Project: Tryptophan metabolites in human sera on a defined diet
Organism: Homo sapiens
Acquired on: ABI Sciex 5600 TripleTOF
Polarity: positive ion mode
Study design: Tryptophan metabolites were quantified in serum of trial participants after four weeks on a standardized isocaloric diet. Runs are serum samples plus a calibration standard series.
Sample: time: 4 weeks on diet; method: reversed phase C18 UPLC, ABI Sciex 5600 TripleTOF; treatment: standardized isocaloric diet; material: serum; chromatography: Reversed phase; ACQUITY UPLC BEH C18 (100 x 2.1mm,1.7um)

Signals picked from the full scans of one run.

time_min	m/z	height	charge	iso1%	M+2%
11.16	355.149	1.8e2	-	-	-
11.16	121.110	1.5e2	-	-	-
11.16	491.377	1.4e2	-	-	-
11.16	111.091	1.4e2	-	-	-
11.16	129.065	1.3e2	-	-	-
11.16	267.150	9.7e1	-	-	-
11.16	263.153	8.8e1	-	-	-
11.16	116.984	8.0e1	-	-	-
11.16	123.066	6.7e1	-	-	-
11.16	98.992	6.4e1	-	-	-
11.19	357.319	6.1e2	-	-	-
11.19	223.192	5.1e2	-	-	-
11.19	80.055	4.1e2	-	-	-
11.19	345.263	3.7e2	-	-	-
11.19	126.974	3.0e2	-	-	-
11.19	384.344	2.6e2	-	-	-
11.19	300.177	2.3e2	-	-	-
11.19	426.302	2.1e2	-	-	-
11.19	415.308	1.6e2	-	-	-
11.19	143.972	1.5e2	-	-	-
11.19	404.316	1.2e2	-	-	-
11.19	127.050	1.2e2	-	-	-
11.19	79.026	1.1e2	-	-	-
11.19	337.235	1.1e2	-	-	-
11.19	258.130	8.5e1	-	-	-
11.19	97.071	6.8e1	-	-	-
11.19	74.065	6.0e1	-	-	-
11.27	242.310	9.1e2	-	-	-
11.27	235.158	7.6e2	-	-	-
11.27	389.295	6.4e2	-	-	-
11.27	277.171	5.2e2	-	-	-
11.27	55.012	2.8e2	-	-	-
11.27	332.256	2.3e2	-	-	-
11.27	330.240	1.8e2	-	-	-
11.27	445.840	1.7e2	-	-	-
11.27	392.332	1.5e2	-	-	-
11.27	207.196	1.5e2	-	-	-
11.27	337.201	1.4e2	-	-	-
11.27	253.206	1.3e2	-	-	-
11.27	72.942	1.3e2	-	-	-
